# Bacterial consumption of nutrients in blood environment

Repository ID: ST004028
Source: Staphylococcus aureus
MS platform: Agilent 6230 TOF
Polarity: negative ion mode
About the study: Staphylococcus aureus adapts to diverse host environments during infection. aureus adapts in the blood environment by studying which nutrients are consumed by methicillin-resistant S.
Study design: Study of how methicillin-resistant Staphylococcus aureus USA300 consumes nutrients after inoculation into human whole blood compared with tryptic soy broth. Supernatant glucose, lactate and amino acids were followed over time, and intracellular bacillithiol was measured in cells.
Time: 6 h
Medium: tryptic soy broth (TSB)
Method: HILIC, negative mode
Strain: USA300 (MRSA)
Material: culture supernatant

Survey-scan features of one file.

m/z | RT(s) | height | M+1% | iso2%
701.167 | 229 | 1.2e4 | 39 | -
312.190 | 229 | 1.2e4 | - | -
357.110 | 229 | 1.0e4 | - | -
331.145 | 229 | 9.2e3 | - | -
535.220 | 229 | 8.9e3 | - | -
146.960 | 229 | 8.1e3 | - | -
273.136 | 230 | 1.4e4 | - | -
639.169 | 230 | 9.4e3 | - | -
368.148 | 230 | 9.2e3 | - | -
521.218 | 230 | 8.7e3 | - | -
360.115 | 230 | 7.3e3 | - | -
454.183 | 230 | 7.0e3 | - | -
323.104 | 230 | 6.9e3 | - | -
821.126 | 230 | 6.6e3 | - | -
759.127 | 230 | 6.0e3 | - | -
415.214 | 231 | 3.3e4 | - | -
293.111 | 231 | 3.2e4 | - | -
225.010 | 231 | 2.3e4 | - | -
392.178 | 231 | 1.3e4 | - | -
652.296 | 231 | 1.1e4 | 46 | -
375.188 | 231 | 1.0e4 | - | -
457.225 | 231 | 9.0e3 | - | -
299.098 | 231 | 8.5e3 | - | -
467.202 | 231 | 8.1e3 | - | -
644.215 | 231 | 7.9e3 | - | -
1021.608 | 231 | 7.8e3 | - | -
310.101 | 231 | 7.2e3 | - | -
424.182 | 232 | 2.3e4 | - | -
583.209 | 232 | 2.2e4 | - | -
591.239 | 232 | 1.6e4 | - | -
723.366 | 232 | 1.5e4 | 47 | -
374.186 | 232 | 1.3e4 | - | -
339.122 | 232 | 1.1e4 | - | -
432.175 | 232 | 9.3e3 | - | -
416.176 | 232 | 9.3e3 | - | -
436.130 | 232 | 7.9e3 | - | -
497.229 | 232 | 7.8e3 | - | -
649.200 | 232 | 7.6e3 | - | -
626.270 | 232 | 7.1e3 | - | -
216.927 | 232 | 6.6e3 | - | -
156.924 | 232 | 5.8e3 | - | -
269.038 | 233 | 1.8e4 | - | -
390.149 | 233 | 9.8e3 | - | -
473.244 | 233 | 8.3e3 | - | -
466.156 | 233 | 8.2e3 | - | -
403.155 | 233 | 6.9e3 | - | -
434.149 | 233 | 6.4e3 | - | -
285.141 | 233 | 5.8e3 | - | -
218.040 | 233 | 5.7e3 | - | -
189.033 | 234 | 1.0e4 | - | -
335.153 | 234 | 7.0e3 | - | -
248.041 | 234 | 6.8e3 | - | -
420.131 | 235 | 2.4e4 | - | -
239.057 | 235 | 1.5e4 | - | -
298.077 | 235 | 1.4e4 | - | -
296.099 | 235 | 1.2e4 | - | -
422.128 | 235 | 1.2e4 | - | -
324.104 | 235 | 1.2e4 | - | -
236.090 | 235 | 1.0e4 | - | -
301.122 | 235 | 1.0e4 | - | -
361.151 | 235 | 9.0e3 | - | -
300.051 | 235 | 7.5e3 | - | -
584.226 | 235 | 7.0e3 | - | -
300.160 | 235 | 6.2e3 | - | -
515.228 | 235 | 5.8e3 | - | -
485.230 | 236 | 1.0e4 | - | -
386.156 | 236 | 9.2e3 | - | -
430.194 | 236 | 8.7e3 | - | -
641.167 | 236 | 6.9e3 | - | -
659.228 | 236 | 6.9e3 | - | -
464.156 | 237 | 1.6e4 | - | -
445.190 | 237 | 1.3e4 | - | -
271.125 | 237 | 8.6e3 | - | -
440.172 | 237 | 6.3e3 | - | -
240.085 | 237 | 6.2e3 | - | -
626.277 | 237 | 6.1e3 | - | -
530.247 | 237 | 5.6e3 | - | -
325.115 | 238 | 2.2e4 | - | -
315.112 | 238 | 2.0e4 | - | -
374.192 | 238 | 1.4e4 | - | -
331.152 | 238 | 1.1e4 | - | -
422.189 | 238 | 1.1e4 | - | -
324.109 | 238 | 9.7e3 | - | -
487.217 | 238 | 9.3e3 | - | -
465.229 | 238 | 9.2e3 | - | -
212.015 | 238 | 7.3e3 | - | -
363.114 | 238 | 7.0e3 | - | -
439.262 | 238 | 6.8e3 | - | -
592.257 | 238 | 6.7e3 | - | -
535.225 | 238 | 6.2e3 | - | -
627.556 | 238 | 5.7e3 | - | -
307.102 | 239 | 1.8e4 | - | -
371.146 | 239 | 9.5e3 | - | -
157.010 | 239 | 8.8e3 | - | -
534.287 | 239 | 8.5e3 | - | -
133.012 | 239 | 7.7e3 | - | -
500.197 | 239 | 7.0e3 | - | -
512.272 | 239 | 5.7e3 | - | -
485.237 | 240 | 1.2e4 | - | -
361.159 | 240 | 8.7e3 | - | -
